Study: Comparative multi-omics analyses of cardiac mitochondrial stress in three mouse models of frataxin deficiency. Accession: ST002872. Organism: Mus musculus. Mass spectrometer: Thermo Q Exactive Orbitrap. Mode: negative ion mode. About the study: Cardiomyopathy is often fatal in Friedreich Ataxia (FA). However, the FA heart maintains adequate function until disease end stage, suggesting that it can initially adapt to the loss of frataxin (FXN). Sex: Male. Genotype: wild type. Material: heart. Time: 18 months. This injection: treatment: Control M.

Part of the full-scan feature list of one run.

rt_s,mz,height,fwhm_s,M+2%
26,89.024,1.5e6,13,-
39,89.024,1.5e6,43,-
50,122.025,3.3e5,16,-
54,117.019,1.7e6,319,-
54,122.025,3.4e5,7,-
70,122.025,3.2e5,15,-
75,88.004,1.0e6,25,-
76,122.025,3.1e5,12,-
86,89.024,1.4e6,20,-
90,151.015,2.4e6,104,-
90,122.025,3.0e5,11,-
109,122.025,2.9e5,11,-
109,209.949,2.3e5,9,14
110,239.060,7.1e5,20,-
110,165.041,6.7e5,13,6
112,313.078,4.0e5,15,-
112,321.210,1.6e5,11,-
113,417.322,4.5e6,11,4
113,89.024,1.3e6,78,-
113,393.278,2.0e5,11,28
113,403.306,1.8e5,11,-
113,350.125,1.7e5,16,-
114,389.291,1.3e6,12,4
114,434.266,5.2e5,11,4
114,374.245,3.5e5,11,-
115,426.967,6.4e5,10,5
115,293.179,4.9e5,10,5
115,640.400,2.0e5,10,-
115,541.359,1.8e5,11,-
117,265.148,2.5e7,10,4
117,88.004,1.1e6,58,-
117,311.168,3.1e5,11,-
117,325.184,2.9e5,11,-
117,531.303,2.6e5,7,-
117,397.086,2.0e5,11,-
118,297.153,2.0e5,11,-
119,283.264,2.4e6,15,2
119,303.233,2.2e5,12,-
119,483.317,2.2e5,12,-
120,425.276,1.5e5,14,-
123,249.153,1.9e5,10,-
124,255.233,2.7e6,16,1
125,305.179,1.2e6,12,4
128,168.989,3.2e6,8,-
128,212.979,1.6e6,8,-
128,227.202,2.6e5,14,-
128,239.129,1.8e5,10,-
132,582.377,6.8e5,21,7
133,602.346,1.6e5,21,-
134,199.170,1.3e6,11,-
134,580.362,2.1e5,20,-
137,578.346,4.6e5,20,-
138,289.184,2.3e5,14,-
139,122.025,3.0e5,79,-
140,554.345,2.3e6,21,5
140,530.301,1.9e5,21,31
144,171.139,3.6e5,11,-
152,157.123,7.6e5,14,-
152,144.045,2.4e5,12,-
159,248.080,1.7e5,18,-
161,141.017,1.5e6,52,-
165,187.007,1.7e6,8,4
165,143.108,3.4e5,18,-
168,239.032,1.7e5,8,-
170,128.035,2.9e6,318,-
170,89.024,1.2e6,26,-
170,153.019,8.2e5,8,-
170,498.289,1.9e5,18,-
171,146.966,7.2e5,35,-
172,119.947,1.6e5,28,-
178,242.176,4.8e5,5,-
178,129.092,2.1e5,8,-
179,514.284,9.8e6,8,3
179,512.268,1.3e6,6,-
179,465.285,3.1e5,8,-
179,159.102,1.8e5,5,-
179,391.285,1.6e5,9,-
192,112.985,4.4e6,24,-
192,172.991,2.7e5,18,11
202,122.025,2.5e5,70,-
227,88.004,1.0e6,177,-
232,188.986,1.7e5,17,-
247,119.947,2.5e5,117,-
251,467.301,2.5e5,58,-
258,131.071,2.9e5,29,-
262,146.966,8.2e5,139,-
270,151.015,2.3e6,300,-
280,407.280,3.2e5,40,-
281,263.044,2.0e5,18,-
281,227.067,1.7e5,18,-
283,179.035,1.6e5,26,-
287,111.020,2.1e6,18,-
288,162.077,4.6e5,18,-
297,233.103,3.0e5,16,-
301,149.998,1.7e5,8,-
302,206.085,1.9e6,17,5
319,116.972,2.0e5,50,-
321,124.991,3.7e5,7,-
323,326.110,1.2e7,17,2
323,302.066,5.6e6,17,32
323,266.089,2.6e6,16,1
323,312.095,6.3e5,19,-
323,533.186,1.6e5,15,-
324,134.047,6.5e6,24,-
324,329.085,2.2e6,20,2
325,117.056,1.6e6,16,-
327,141.017,2.6e6,282,-
327,122.025,1.9e5,5,-
331,135.971,4.4e5,112,-
336,122.025,2.2e5,18,-
352,88.004,8.6e5,14,-
352,122.025,2.1e5,9,-
357,89.024,1.1e6,5,-
362,89.024,1.1e6,5,-
365,88.004,9.3e5,11,-
365,122.025,2.3e5,10,-
366,303.083,6.9e5,15,2
367,243.062,3.6e6,15,1
367,279.039,2.3e6,18,32
367,306.058,1.6e6,19,2
367,325.065,1.6e5,16,-
371,122.025,2.2e5,10,-
374,287.161,9.2e5,15,1
375,212.002,3.1e5,20,-
379,151.061,2.0e5,20,-
380,122.025,2.1e5,5,-
384,135.031,3.7e6,17,-
384,217.034,2.2e5,17,-
386,109.004,5.3e6,136,-
386,134.895,3.4e5,28,-
388,122.025,2.2e5,9,-
389,96.970,2.7e5,26,-
394,208.986,3.4e5,37,33
394,236.005,1.7e5,40,-
396,299.006,1.8e5,47,-
397,122.025,2.3e5,9,-
401,229.048,2.4e5,17,37
402,193.071,2.2e5,15,-
403,253.093,1.5e6,15,2
406,146.966,5.6e5,33,-
406,122.025,2.6e5,77,-
407,103.040,1.3e6,18,-
408,164.071,7.1e6,15,-
415,89.024,1.3e6,53,-
418,117.019,1.2e6,134,-
420,202.108,4.6e5,14,-
420,262.129,3.2e5,14,-
420,218.139,2.1e5,12,-
421,158.118,8.4e5,15,-
422,130.087,1.1e7,14,-
422,131.090,7.4e5,12,-
423,132.012,3.6e5,11,-
425,180.033,5.3e5,11,5
425,184.098,2.6e5,10,-
426,155.001,1.7e5,115,-
431,176.093,5.1e5,14,-
434,218.103,1.0e7,14,1
434,267.073,4.8e6,16,1
434,437.213,1.2e6,10,3
434,309.112,7.7e5,15,5
436,281.099,5.2e5,14,-
436,254.080,3.4e5,15,33
436,349.076,1.6e5,17,-
438,89.024,1.4e6,31,-
439,302.065,5.5e5,10,31
442,306.156,2.5e5,14,-
446,84.951,4.1e5,22,-
447,82.954,1.2e6,23,-
447,88.004,1.0e6,100,-
447,188.897,3.9e5,15,-
447,190.894,2.4e5,17,-
448,274.981,5.6e5,18,32
448,145.050,2.5e5,20,-
448,256.970,1.9e5,19,-
449,167.931,4.0e5,19,-
456,141.017,2.8e6,19,-
456,103.040,2.4e6,4,-
456,174.992,2.0e5,49,-
457,166.018,7.7e5,17,5
458,233.030,2.3e5,96,-
458,299.006,1.9e5,38,-
458,218.006,1.6e5,119,-
464,181.050,3.2e5,14,-
464,173.009,3.1e5,61,-
464,196.028,2.2e5,13,-
465,103.040,1.5e7,6,1
465,199.038,1.9e5,16,-
466,109.004,3.7e6,8,-
466,226.996,1.6e6,22,32
466,203.082,1.5e6,15,-
466,223.082,1.1e6,15,2
466,242.078,5.7e5,15,-
466,208.986,3.2e5,38,33
466,258.075,2.1e5,11,29
466,285.094,1.9e5,13,-
466,185.043,1.7e5,14,-
467,226.012,2.4e5,25,-
469,163.061,1.6e5,18,-
470,141.017,2.7e6,8,-
470,178.018,2.4e6,13,5
